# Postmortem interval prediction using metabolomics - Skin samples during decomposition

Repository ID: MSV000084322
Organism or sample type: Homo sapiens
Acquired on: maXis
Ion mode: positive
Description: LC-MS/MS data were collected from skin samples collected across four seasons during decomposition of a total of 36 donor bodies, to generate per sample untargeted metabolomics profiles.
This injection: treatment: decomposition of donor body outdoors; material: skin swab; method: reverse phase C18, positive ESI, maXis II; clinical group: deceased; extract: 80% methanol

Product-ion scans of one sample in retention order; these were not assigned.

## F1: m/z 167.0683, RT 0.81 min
# top (60-100%)
167.070
# high (25-60%)
162.012
# mid (5-25%)
106.034 / 107.059 / 120.060 / 125.091 / 125.976 / 128.990 / 139.040 / 144.988 / 148.113

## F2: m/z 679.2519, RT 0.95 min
# top (60-100%)
337.103 / 365.137
# mid (5-25%)
338.103 / 365.067 / 366.139 / 367.141

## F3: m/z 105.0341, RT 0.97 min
# top (60-100%)
105.032
# high (25-60%)
105.010

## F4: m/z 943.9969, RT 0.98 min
# top (60-100%)
943.995
# mid (5-25%)
136.972 / 233.063 / 250.840 / 335.940 / 366.139 / 440.948 / 562.813 / 576.766 / 627.325 / 642.681 / 659.193 / 664.341 / 678.966 / 697.012 / 767.927 / 869.558 / 901.993
# low (0-5%)
88.930 / 238.982 / 868.067 / 927.757 / 928.342

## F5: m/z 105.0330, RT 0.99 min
# top (60-100%)
105.034
# mid (5-25%)
105.008

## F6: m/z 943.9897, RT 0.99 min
# top (60-100%)
943.981
# mid (5-25%)
233.087 / 348.862 / 480.955 / 511.064 / 604.973 / 677.976 / 845.888
# low (0-5%)
158.093 / 421.658 / 434.942 / 579.095 / 598.220 / 771.891 / 920.296

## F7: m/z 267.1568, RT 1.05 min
# top (60-100%)
267.158
# mid (5-25%)
150.112 / 190.999 / 231.131 / 239.155 / 245.043 / 249.126 / 251.103 / 265.255
# low (0-5%)
140.994 / 208.104

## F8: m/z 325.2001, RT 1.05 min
# top (60-100%)
97.103 / 165.046 / 199.178 / 215.027 / 257.051 / 273.064 / 323.060
# high (25-60%)
149.059 / 163.088 / 177.160 / 249.047 / 266.271 / 283.021 / 303.064 / 303.188 / 323.084 / 323.178
# mid (5-25%)
181.054 / 290.931

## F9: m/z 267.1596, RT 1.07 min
# top (60-100%)
109.053 / 123.114 / 148.961 / 153.926 / 160.988 / 189.087 / 207.044 / 251.235 / 256.030 / 265.130
# high (25-60%)
171.896 / 209.113 / 221.041
# mid (5-25%)
97.104 / 244.996

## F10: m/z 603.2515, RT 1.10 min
# top (60-100%)
365.141
# high (25-60%)
261.111 / 366.133
# mid (5-25%)
189.154 / 197.014 / 213.035 / 228.026 / 237.064 / 261.071 / 263.073 / 283.011 / 287.002 / 309.039 / 309.126 / 311.252 / 331.003 / 338.064 / 339.210 / 340.985 / 346.141 / 365.045 / 365.205 / 367.164 / 368.139 / 407.040 / 411.830 / 452.135 / 471.116

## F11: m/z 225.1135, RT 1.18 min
# top (60-100%)
225.114
# mid (5-25%)
109.105 / 111.048 / 179.059 / 192.106 / 194.900 / 196.111 / 211.023

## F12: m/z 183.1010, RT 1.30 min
# top (60-100%)
183.098
# mid (5-25%)
109.068 / 123.043 / 141.095 / 159.969
# low (0-5%)
90.937 / 108.963 / 131.969 / 139.118 / 158.973 / 165.068 / 167.074 / 172.013

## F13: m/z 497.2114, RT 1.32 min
# top (60-100%)
337.108
# mid (5-25%)
261.108 / 338.107
# low (0-5%)
176.990 / 218.093 / 245.076 / 261.061 / 283.160 / 284.116 / 309.948 / 336.947 / 365.091 / 455.973 / 460.127 / 493.092

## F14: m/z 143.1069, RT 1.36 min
# top (60-100%)
125.097 / 143.109
# mid (5-25%)
85.053 / 85.068 / 97.065 / 97.100 / 107.087 / 125.058
# low (0-5%)
91.049 / 131.968

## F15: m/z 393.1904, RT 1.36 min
# top (60-100%)
233.082
# mid (5-25%)
183.078 / 183.102 / 234.078
# low (0-5%)
233.031 / 262.115 / 377.149

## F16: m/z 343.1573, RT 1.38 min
# top (60-100%)
183.099
# high (25-60%)
163.076
# mid (5-25%)
105.033 / 163.048 / 184.108
# low (0-5%)
164.084

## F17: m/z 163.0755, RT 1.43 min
# top (60-100%)
163.076
# mid (5-25%)
105.035

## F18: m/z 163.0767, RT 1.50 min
# top (60-100%)
105.033
# high (25-60%)
88.157
# mid (5-25%)
105.523

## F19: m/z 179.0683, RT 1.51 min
# top (60-100%)
179.072
# mid (5-25%)
137.057

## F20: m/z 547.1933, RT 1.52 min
# top (60-100%)
337.105
# mid (5-25%)
233.076 / 338.113
# low (0-5%)
339.114

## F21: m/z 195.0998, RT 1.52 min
# top (60-100%)
181.786

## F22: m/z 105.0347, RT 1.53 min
# top (60-100%)
105.034
# mid (5-25%)
104.985

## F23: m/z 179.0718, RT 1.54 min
# top (60-100%)
179.072
# high (25-60%)
105.036

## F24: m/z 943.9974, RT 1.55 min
# top (60-100%)
354.116 / 401.103 / 485.047 / 791.011
# high (25-60%)
758.894 / 853.283

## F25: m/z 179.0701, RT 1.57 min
# top (60-100%)
179.073
# high (25-60%)
160.115
# mid (5-25%)
119.057 / 161.090

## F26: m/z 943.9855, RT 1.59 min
# top (60-100%)
943.991
# mid (5-25%)
164.913 / 368.451 / 368.981 / 411.942 / 462.792 / 624.031 / 645.008 / 763.219 / 765.791 / 901.913
# low (0-5%)
158.962 / 407.051 / 635.297 / 637.930 / 659.996 / 725.969 / 777.265 / 906.969 / 940.002 / 940.680

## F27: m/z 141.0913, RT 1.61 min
# top (60-100%)
141.087
# high (25-60%)
97.058
# mid (5-25%)
97.014 / 98.067 / 113.099 / 117.973 / 124.877 / 125.020

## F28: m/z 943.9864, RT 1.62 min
# top (60-100%)
943.996
# mid (5-25%)
251.798 / 262.123 / 368.899 / 422.876 / 480.463 / 669.094 / 677.990 / 767.989 / 812.054 / 871.477
# low (0-5%)
337.113 / 341.897 / 519.701 / 652.977 / 940.974

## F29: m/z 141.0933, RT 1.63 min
# top (60-100%)
141.090
# mid (5-25%)
95.091 / 97.065 / 97.076 / 113.097 / 117.936 / 123.077 / 131.977
# low (0-5%)
97.918

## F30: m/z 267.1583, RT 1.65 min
# top (60-100%)
99.079 / 155.145 / 219.081 / 241.042 / 251.195
# high (25-60%)
196.981 / 203.040 / 245.032 / 250.126 / 251.230 / 263.066

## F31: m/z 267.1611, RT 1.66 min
# top (60-100%)
267.161
# high (25-60%)
111.083 / 168.100 / 245.018 / 247.130 / 250.173
# mid (5-25%)
151.071 / 171.087 / 189.101 / 197.123 / 206.074 / 251.182 / 262.996 / 263.074 / 265.262

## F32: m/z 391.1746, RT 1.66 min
# top (60-100%)
233.079
# mid (5-25%)
149.015 / 163.105 / 181.095 / 219.082 / 231.039 / 232.865 / 233.016 / 286.788 / 291.087 / 299.137 / 309.142 / 323.102
# low (0-5%)
129.031 / 232.091

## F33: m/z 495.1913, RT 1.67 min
# top (60-100%)
337.104
# mid (5-25%)
181.077 / 203.026 / 231.026 / 233.037 / 243.106 / 247.091 / 266.088 / 266.203 / 283.110 / 301.115 / 306.929 / 321.195 / 338.108 / 348.140 / 355.202 / 365.148 / 435.086 / 455.981 / 478.952 / 493.125
# low (0-5%)
233.083 / 308.149 / 337.018 / 337.968 / 398.034 / 439.151 / 448.239

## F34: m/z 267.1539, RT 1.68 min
# top (60-100%)
267.155
# mid (5-25%)
105.035 / 179.143 / 207.103 / 211.119 / 250.210

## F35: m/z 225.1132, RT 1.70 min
# top (60-100%)
98.071 / 105.035 / 149.061 / 183.109 / 200.990 / 203.001 / 207.145
# high (25-60%)
127.076 / 144.095 / 147.074 / 170.064 / 199.018 / 208.110 / 215.040 / 221.021
# mid (5-25%)
102.010

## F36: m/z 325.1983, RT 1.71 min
# top (60-100%)
325.202
# mid (5-25%)
105.033 / 107.054 / 125.138 / 139.111 / 214.966 / 215.021 / 240.924 / 243.043 / 244.014 / 249.043 / 254.033 / 265.232 / 267.177 / 267.265 / 277.081 / 279.160 / 285.275 / 312.050 / 321.163 / 323.191 / 323.270
# low (0-5%)
241.088

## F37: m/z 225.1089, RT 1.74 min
# top (60-100%)
225.109
# mid (5-25%)
119.041 / 159.964 / 171.061 / 189.107 / 197.074 / 201.908

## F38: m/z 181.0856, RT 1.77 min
# top (60-100%)
86.066 / 97.965 / 137.119 / 159.973 / 163.069
# high (25-60%)
130.969

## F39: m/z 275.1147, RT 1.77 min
# top (60-100%)
235.093 / 247.083
# high (25-60%)
257.008 / 272.990

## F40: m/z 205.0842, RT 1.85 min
# top (60-100%)
105.034 / 197.010
# high (25-60%)
181.034 / 186.137
# mid (5-25%)
178.979

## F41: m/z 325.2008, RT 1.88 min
# top (60-100%)
325.198
# high (25-60%)
283.078 / 283.281 / 314.165 / 323.186
# mid (5-25%)
105.035 / 117.052 / 137.060 / 160.998 / 181.067 / 210.181 / 211.063 / 218.061 / 259.129 / 263.241 / 266.257 / 279.239 / 285.167 / 285.265

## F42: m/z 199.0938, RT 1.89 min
# top (60-100%)
199.092
# mid (5-25%)
84.015 / 99.038 / 105.039 / 115.960 / 125.100 / 141.057 / 157.091 / 165.095 / 181.086 / 183.081 / 189.050
# low (0-5%)
106.024 / 163.072 / 176.977 / 181.127

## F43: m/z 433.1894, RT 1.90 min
# top (60-100%)
233.078
# high (25-60%)
223.091
# mid (5-25%)
104.067 / 139.043 / 144.083 / 163.085 / 181.056 / 202.005 / 224.050 / 225.105 / 231.062 / 233.031 / 234.086 / 235.071 / 239.974 / 258.983 / 261.110 / 274.036 / 321.007 / 334.106 / 336.178
# low (0-5%)
229.029 / 261.040 / 299.113 / 351.787 / 365.094 / 366.157 / 389.080

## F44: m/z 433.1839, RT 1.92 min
# top (60-100%)
223.092 / 233.078
# high (25-60%)
234.078
# mid (5-25%)
86.108 / 105.032 / 148.871 / 157.021 / 215.048 / 221.082 / 224.090 / 225.107 / 245.010 / 247.073 / 256.088 / 257.130 / 261.100 / 281.012 / 366.102
# low (0-5%)
137.039 / 160.989 / 181.046 / 201.069 / 231.045 / 241.068 / 241.985 / 273.064 / 285.070 / 429.273

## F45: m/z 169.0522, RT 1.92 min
# top (60-100%)
169.050
# high (25-60%)
151.011 / 154.016
# mid (5-25%)
141.037 / 153.120

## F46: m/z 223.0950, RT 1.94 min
# top (60-100%)
223.094
# low (0-5%)
137.052 / 193.250 / 200.977 / 205.086 / 207.057 / 207.136 / 213.035

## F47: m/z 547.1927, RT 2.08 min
# top (60-100%)
337.104
# mid (5-25%)
233.070 / 338.111
# low (0-5%)
339.113

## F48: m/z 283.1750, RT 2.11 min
# top (60-100%)
89.057 / 97.068 / 126.061 / 147.106 / 149.122 / 171.140 / 204.074 / 239.148 / 247.246 / 248.244 / 265.256
# high (25-60%)
95.084 / 125.100 / 133.090 / 135.105 / 135.117 / 162.077 / 163.079 / 169.200 / 177.093 / 178.167 / 193.123 / 195.164 / 205.126 / 241.082 / 247.222 / 275.132 / 276.153

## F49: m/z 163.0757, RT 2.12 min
# top (60-100%)
163.078
# high (25-60%)
105.031

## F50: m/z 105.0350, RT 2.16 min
# top (60-100%)
105.032
# mid (5-25%)
87.907

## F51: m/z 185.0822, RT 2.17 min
# top (60-100%)
185.078
# mid (5-25%)
125.065 / 153.054 / 154.049 / 167.112
# low (0-5%)
97.981 / 110.041 / 139.089 / 144.144 / 168.957 / 169.099 / 170.062 / 180.985 / 181.221
